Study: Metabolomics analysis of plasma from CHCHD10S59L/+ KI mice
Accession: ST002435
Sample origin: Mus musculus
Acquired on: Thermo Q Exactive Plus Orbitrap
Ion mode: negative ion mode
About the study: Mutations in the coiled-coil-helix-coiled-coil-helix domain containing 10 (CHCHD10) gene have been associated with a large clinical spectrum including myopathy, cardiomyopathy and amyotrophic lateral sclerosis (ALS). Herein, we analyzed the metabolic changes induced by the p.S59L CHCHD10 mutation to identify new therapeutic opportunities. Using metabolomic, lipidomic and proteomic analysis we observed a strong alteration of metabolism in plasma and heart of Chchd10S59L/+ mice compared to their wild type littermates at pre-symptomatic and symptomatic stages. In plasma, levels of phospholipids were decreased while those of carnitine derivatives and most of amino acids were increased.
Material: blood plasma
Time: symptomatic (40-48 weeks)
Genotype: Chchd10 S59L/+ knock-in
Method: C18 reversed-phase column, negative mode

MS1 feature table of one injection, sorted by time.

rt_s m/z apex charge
829 506.325 6.9e5 1
829 652.293 4.7e5 1
829 666.400 3.5e5 1
829 624.306 1.9e5 1
830 703.326 7.1e5 1
830 638.278 5.1e5 1
830 832.281 2.2e5 -
830 509.396 1.8e5 -
830 556.318 6.0e5 1
830 114.989 1.8e5 -
831 312.255 3.9e5 1
831 558.315 2.0e5 -
832 764.293 3.6e5 1
832 671.269 3.4e5 1
832 749.285 1.8e5 -
832 770.310 7.7e5 1
832 569.355 4.6e5 -
832 696.305 4.5e5 1
832 403.189 1.8e5 -
833 173.925 4.9e5 -
833 838.298 3.2e5 -
833 421.297 2.5e5 1
833 171.102 2.3e5 -
834 650.405 5.7e5 1
834 565.384 4.2e5 -
835 102.956 3.6e5 -
835 326.271 3.9e5 1
836 389.193 2.6e5 -
836 451.163 2.0e5 -
836 321.205 4.1e5 1
836 383.176 2.8e5 1
837 114.933 6.9e5 -
837 382.146 2.8e5 1
837 297.244 5.3e5 1
838 131.943 1.1e6 -
838 712.442 3.6e5 1
838 682.431 5.9e5 1
838 524.337 2.0e5 -
839 449.328 5.4e5 1
839 680.416 1.9e5 1
839 100.925 5.8e5 -
839 114.989 2.1e5 -
839 370.146 2.3e5 -
840 100.932 6.7e5 -
840 143.034 2.0e5 -
840 786.844 1.8e5 -
840 309.205 1.9e5 -
840 327.164 2.5e5 -
840 110.975 8.2e5 -
840 226.966 6.8e5 -
840 61.987 6.6e5 -
840 133.923 5.6e5 -
840 304.914 5.6e5 -
840 97.930 5.4e5 -
840 224.129 5.0e5 -
840 339.149 3.0e5 -
840 417.341 3.0e5 1
840 171.946 3.0e5 -
840 149.027 2.8e5 -
840 225.124 2.7e5 -
840 351.149 2.5e5 -
840 365.247 2.2e5 -
840 114.989 2.2e5 -
840 376.217 2.1e5 -
840 311.935 2.0e5 -
840 439.201 1.7e5 -
841 301.218 1.1e6 1
841 265.148 1.0e6 1
841 535.386 7.7e5 1
841 588.898 7.2e5 1
841 271.228 5.0e5 -
841 375.276 4.9e5 1
841 380.190 4.7e5 1
841 806.218 4.7e5 1
841 396.891 4.6e5 -
841 145.923 4.4e5 -
841 256.156 4.4e5 1
841 102.956 4.3e5 -
841 549.402 4.2e5 1
841 508.877 3.5e5 -
841 327.127 3.5e5 -
841 279.128 3.1e5 -
841 421.227 2.9e5 -
841 317.952 2.9e5 -
841 433.336 2.5e5 1
841 407.284 2.2e5 -
841 323.190 2.1e5 -
841 392.212 2.0e5 -
841 398.887 1.8e5 -
841 225.061 1.8e5 -
841 520.911 9.3e5 1
841 391.289 8.5e5 1
841 309.175 8.1e5 1
841 582.882 6.7e5 1
841 650.869 4.9e5 -
841 328.904 3.8e5 -
841 372.902 3.7e5 -
841 576.864 3.6e5 -
841 249.964 3.2e5 -
841 656.886 3.2e5 -
841 275.169 3.2e5 -
841 293.180 3.1e5 -
841 178.948 3.1e5 -
841 401.143 2.6e5 -
841 401.310 2.6e5 1
841 142.928 2.1e5 -
841 385.939 2.0e5 -
841 362.941 4.6e5 -
841 440.889 4.3e5 -
841 294.954 3.5e5 -
841 644.852 2.5e5 -
841 307.159 2.4e5 -
841 417.304 2.1e5 -
841 431.320 1.8e5 -
841 159.978 1.8e5 -
841 718.857 2.8e5 -
841 385.315 2.0e5 -
842 221.947 4.5e5 -
842 489.363 2.9e5 -
842 786.236 1.7e5 -
842 134.894 5.3e5 -
842 342.873 1.9e5 -
842 192.928 4.3e5 -
842 516.280 3.1e5 -
842 194.924 2.2e5 -
842 724.874 1.7e5 -
843 583.276 6.3e5 1
843 485.397 4.2e5 -
843 690.400 3.3e5 -
843 718.248 3.2e5 -
843 651.263 2.3e5 -
843 159.946 2.2e5 -
843 401.291 2.7e5 -
843 417.263 3.7e5 1
843 571.343 2.5e5 -
843 650.260 6.4e5 -
843 299.260 3.3e5 1
844 732.408 5.2e5 1
844 516.292 5.1e5 -
845 800.396 1.9e5 -
845 622.335 3.3e5 -
845 75.007 2.7e5 -
846 102.956 4.0e5 -
846 341.143 5.5e5 1
846 371.176 1.8e5 -
847 285.208 5.5e5 1
847 370.146 2.4e5 -
847 100.925 4.3e5 -
847 241.217 3.4e5 -
847 439.163 1.8e5 -
847 441.313 1.8e5 1
847 309.205 1.7e5 -
848 313.239 3.6e5 1
848 592.363 7.2e5 1
848 299.223 3.0e5 -
848 594.341 1.8e5 -
848 599.183 1.7e5 -
849 463.209 8.9e5 1
849 694.431 5.1e5 1
849 531.196 3.8e5 1
849 457.192 3.5e5 1
849 525.179 2.3e5 1
849 427.159 3.6e5 1
849 457.318 2.3e5 -
850 794.445 2.5e5 -
850 353.249 3.0e5 1
850 367.264 1.9e5 -
850 526.352 8.2e5 1
851 439.209 5.8e5 1
851 480.310 7.8e5 1
851 433.191 2.6e5 -
851 403.159 4.0e5 -
851 507.196 2.5e5 -
852 420.321 1.7e5 -
852 299.260 6.3e5 1
852 704.416 3.0e5 1
852 401.291 3.6e5 1
852 419.317 6.4e5 -
852 545.166 4.5e5 1
852 690.436 3.8e5 -
853 687.158 1.8e5 1
853 409.191 1.0e6 1
853 483.196 7.3e5 1
853 477.179 6.9e5 1
853 551.183 4.9e5 1
853 427.164 3.7e5 1
853 619.171 2.6e5 -
853 649.444 2.5e5 1
853 325.239 2.1e5 -
853 466.167 2.9e5 1
853 613.154 3.2e5 1
853 408.161 2.7e5 1
853 681.142 1.9e5 -
855 114.933 7.2e5 -
855 571.290 5.2e5 -
855 184.915 3.5e5 -
855 802.562 2.5e5 -
855 832.608 2.1e5 -
855 830.593 2.8e5 -
855 331.123 2.4e5 1
